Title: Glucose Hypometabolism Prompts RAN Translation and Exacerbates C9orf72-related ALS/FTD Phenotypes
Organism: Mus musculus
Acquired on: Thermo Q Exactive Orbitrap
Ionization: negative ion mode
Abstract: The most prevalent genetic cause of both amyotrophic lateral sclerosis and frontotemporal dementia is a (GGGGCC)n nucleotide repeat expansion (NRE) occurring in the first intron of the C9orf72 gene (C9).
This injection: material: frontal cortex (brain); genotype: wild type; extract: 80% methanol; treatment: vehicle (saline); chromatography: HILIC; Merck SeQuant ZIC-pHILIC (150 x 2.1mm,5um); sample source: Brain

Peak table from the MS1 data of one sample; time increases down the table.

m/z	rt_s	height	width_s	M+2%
372.060	695	4.6e4	8	-
230.022	695	4.6e4	8	-
325.060	695	4.5e4	9	-
261.059	695	4.5e4	8	-
379.068	696	2.8e5	13	-
395.063	696	2.3e5	12	-
179.048	696	2.3e5	13	-
295.031	696	2.1e5	6	-
366.108	696	2.1e5	10	-
179.049	696	1.6e5	7	-
125.024	696	1.4e5	18	-
259.057	696	1.3e5	12	-
369.025	696	1.2e5	10	-
361.007	696	1.1e5	14	-
555.154	696	9.1e4	6	-
396.083	696	9.1e4	11	-
136.033	696	8.3e4	24	-
305.995	696	6.0e4	13	-
273.986	696	5.2e4	6	-
137.986	696	5.1e4	29	-
222.062	696	5.0e4	13	-
380.989	696	4.3e4	6	-
407.094	696	2.0e4	7	-
203.067	697	1.3e5	10	-
285.073	697	1.3e5	8	-
140.005	697	1.1e5	10	-
378.072	697	9.7e4	11	-
140.035	697	9.3e4	34	-
415.005	697	7.5e4	6	-
210.033	697	7.4e4	16	-
580.121	697	7.1e4	10	-
468.129	697	7.1e4	12	-
139.007	697	6.0e4	20	-
185.057	697	5.4e4	18	-
163.040	697	4.2e4	14	-
217.083	697	4.1e4	8	-
308.098	698	2.4e5	12	-
287.065	698	1.2e5	10	-
278.034	698	1.0e5	22	-
139.967	698	9.7e4	6	-
139.004	698	7.9e4	40	-
159.030	698	7.5e4	24	-
88.988	698	7.4e4	18	-
89.023	698	6.6e4	5	-
157.087	698	6.0e4	22	-
153.019	698	5.7e4	25	-
254.078	698	5.3e4	6	-
147.946	698	4.4e4	24	-
247.093	698	3.5e4	7	-
189.040	698	3.5e4	16	-
272.089	698	3.4e4	11	-
130.999	698	3.1e4	13	-
243.062	699	2.1e5	11	-
148.033	699	1.6e5	23	-
141.009	699	1.1e5	12	-
96.009	699	1.0e5	32	-
239.017	699	9.5e4	12	-
237.989	699	9.3e4	11	-
447.095	699	7.4e4	12	-
136.040	699	6.6e4	17	-
378.108	699	6.2e4	11	-
278.088	699	5.9e4	12	-
171.139	699	4.8e4	17	-
154.051	699	4.2e4	15	-
126.056	699	4.1e4	15	-
127.999	699	3.8e4	19	-
242.052	699	3.6e4	12	-
142.016	701	2.9e5	11	-
444.032	701	2.2e5	10	-
422.050	701	1.3e5	8	-
219.978	701	1.1e5	10	-
380.083	701	1.1e5	10	-
123.009	701	1.0e5	24	-
704.087	701	7.7e4	6	-
189.053	701	7.3e4	10	-
171.103	701	5.8e4	13	-
166.051	701	5.7e4	10	-
585.050	701	5.7e4	6	-
441.068	701	5.6e4	11	-
845.107	701	5.3e4	6	-
295.966	701	5.1e4	11	-
726.069	701	4.4e4	5	-
257.176	701	3.9e4	15	-
162.041	701	3.7e4	6	-
112.015	701	3.3e4	34	-
83.025	701	3.3e4	17	-
193.014	701	3.3e4	5	-
239.140	701	3.2e4	13	-
217.989	702	2.2e5	12	-
340.997	702	8.2e4	10	-
563.069	702	7.4e4	6	-
191.056	702	6.9e4	36	-
188.123	702	6.6e4	6	-
175.988	702	5.3e4	5	-
128.040	702	4.9e4	11	-
103.004	702	3.8e4	21	-
137.003	702	3.6e4	18	-
351.099	702	3.3e4	10	-
265.050	702	3.2e4	6	-
309.102	702	3.1e4	10	-
